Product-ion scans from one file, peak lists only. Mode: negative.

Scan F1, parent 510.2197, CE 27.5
- Dominant: 61.988
- Minor: 177.019

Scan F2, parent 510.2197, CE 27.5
- Dominant: 61.988

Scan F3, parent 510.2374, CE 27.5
- Dominant: 255.233, 452.278
- Intermediate: 78.959, 510.236
- Minor: 140.012, 196.038, 214.048, 256.237, 453.284

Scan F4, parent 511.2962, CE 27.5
- Dominant: 453.337, 511.296
- Minor: 454.342

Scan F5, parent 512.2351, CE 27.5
- Dominant: 61.988

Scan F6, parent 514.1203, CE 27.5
- Dominant: 61.988
- Minor: 289.072, 451.127

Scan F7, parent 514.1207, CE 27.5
- Dominant: 61.988
- Minor: 146.025, 289.072

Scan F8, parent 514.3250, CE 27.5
- Dominant: 61.988

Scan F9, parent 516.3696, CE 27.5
- Dominant: 73.103, 264.138, 302.969

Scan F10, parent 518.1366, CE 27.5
- Dominant: 61.988

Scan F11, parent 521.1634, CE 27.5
- Dominant: 61.988
- Minor: 59.014

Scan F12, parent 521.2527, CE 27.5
- Dominant: 59.013, 61.988, 91.014, 94.005, 115.087, 118.896, 308.768, 422.202

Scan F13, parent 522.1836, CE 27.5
- Dominant: 61.988

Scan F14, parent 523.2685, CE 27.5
- Dominant: 52.903, 90.057, 120.044, 122.158, 125.098, 170.883, 273.311, 307.159, 316.944, 353.419, 454.927, 462.407

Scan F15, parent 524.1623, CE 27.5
- Dominant: 61.988
- Minor: 162.839

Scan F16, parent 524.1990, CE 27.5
- Dominant: 61.988

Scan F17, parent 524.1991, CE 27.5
- Dominant: 61.988

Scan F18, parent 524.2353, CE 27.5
- Dominant: 61.988

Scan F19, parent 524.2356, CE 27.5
- Dominant: 61.988

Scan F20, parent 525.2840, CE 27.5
- Dominant: 200.128, 292.750, 451.477

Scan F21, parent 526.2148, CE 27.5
- Dominant: 61.988

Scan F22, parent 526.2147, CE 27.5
- Dominant: 61.988
- Minor: 466.227

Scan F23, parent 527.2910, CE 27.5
- Dominant: 469.332, 527.291
- Minor: 407.332, 439.323, 470.334, 497.282

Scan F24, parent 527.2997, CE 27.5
- Dominant: 61.012, 70.036, 75.880, 78.959, 320.116

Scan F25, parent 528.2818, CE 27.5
- Dominant: 249.186
- Intermediate: 61.988, 253.092
- Minor: 72.894

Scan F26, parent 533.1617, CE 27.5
- Dominant: 196.895
- Intermediate: 78.959
- Minor: 96.960, 98.956, 152.996, 178.884, 179.893, 180.900, 197.895, 533.163

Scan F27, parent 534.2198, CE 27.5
- Dominant: 61.988

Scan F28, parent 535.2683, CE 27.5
- Dominant: 51.619, 61.988, 78.960, 196.592

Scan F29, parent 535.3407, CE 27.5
- Dominant: 453.338, 535.341
- Minor: 407.333, 454.342

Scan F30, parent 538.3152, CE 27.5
- Dominant: 61.988, 538.315
- Intermediate: 453.337
- Minor: 454.340

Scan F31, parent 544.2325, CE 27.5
- Dominant: 59.014, 253.093, 291.197, 309.207, 327.339, 357.380, 544.233
- Intermediate: 71.014, 85.030, 191.057, 213.151, 355.233, 384.331, 517.614

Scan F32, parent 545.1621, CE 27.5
- Dominant: 78.959, 196.895, 545.162
- Intermediate: 99.926, 110.986, 116.929, 152.996, 167.012, 179.892, 180.900, 193.908, 194.916, 277.217, 527.150

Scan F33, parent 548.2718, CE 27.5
- Dominant: 61.988
- Minor: 69.294

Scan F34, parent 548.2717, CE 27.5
- Dominant: 61.988

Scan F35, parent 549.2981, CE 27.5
- Dominant: 96.960
- Minor: 79.957

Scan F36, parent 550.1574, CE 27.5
- Dominant: 61.988

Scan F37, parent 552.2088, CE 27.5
- Dominant: 61.988

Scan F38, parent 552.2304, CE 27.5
- Dominant: 61.988

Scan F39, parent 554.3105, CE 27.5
- Dominant: 61.988, 469.333, 554.310
- Minor: 59.014, 70.979, 78.959, 96.960, 152.995, 255.234, 379.307, 395.294, 423.327, 470.335, 480.312

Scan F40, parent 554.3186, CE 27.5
- Dominant: 61.988
- Intermediate: 80.965
- Minor: 94.981, 131.038, 225.008

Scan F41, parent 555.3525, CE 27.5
- Dominant: 59.014, 103.015
- Minor: 75.009, 285.039

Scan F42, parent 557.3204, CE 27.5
- Dominant: 61.988

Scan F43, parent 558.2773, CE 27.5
- Dominant: 61.988

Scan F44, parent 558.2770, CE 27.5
- Dominant: 61.988

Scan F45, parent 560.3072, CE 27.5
- Dominant: 277.217, 278.221
- Intermediate: 253.094
- Minor: 59.014, 78.959, 101.024, 152.996, 254.097, 277.187, 279.232, 418.856, 504.312

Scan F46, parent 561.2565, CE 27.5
- Dominant: 61.988, 279.233, 476.278
- Intermediate: 78.959, 504.309, 561.258
- Minor: 140.012, 152.996, 196.038, 214.049, 280.236, 476.347, 477.282

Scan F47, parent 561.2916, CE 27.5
- Dominant: 75.009

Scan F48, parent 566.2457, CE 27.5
- Dominant: 61.988

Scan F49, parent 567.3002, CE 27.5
- Dominant: 567.300
- Intermediate: 487.345
- Minor: 61.988, 68.996, 86.083, 96.960, 179.213, 193.114, 481.361

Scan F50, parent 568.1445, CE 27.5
- Dominant: 61.988

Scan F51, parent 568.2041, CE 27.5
- Dominant: 61.988

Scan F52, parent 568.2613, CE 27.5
- Dominant: 61.988
- Minor: 508.283

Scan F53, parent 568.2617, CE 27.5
- Dominant: 61.988

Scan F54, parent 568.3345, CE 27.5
- Dominant: 61.988

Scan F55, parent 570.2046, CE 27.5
- Dominant: 61.988
- Minor: 522.208

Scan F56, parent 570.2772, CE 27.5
- Dominant: 61.988
- Minor: 120.997

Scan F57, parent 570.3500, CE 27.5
- Dominant: 61.988

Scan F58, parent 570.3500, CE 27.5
- Dominant: 61.988

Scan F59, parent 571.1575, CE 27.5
- Dominant: 61.988
- Minor: 78.959, 205.126, 279.055, 291.198, 312.088

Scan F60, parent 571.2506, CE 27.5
- Dominant: 61.988

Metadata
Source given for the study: Clematis chinensis
Mass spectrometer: Q Exactive
Project: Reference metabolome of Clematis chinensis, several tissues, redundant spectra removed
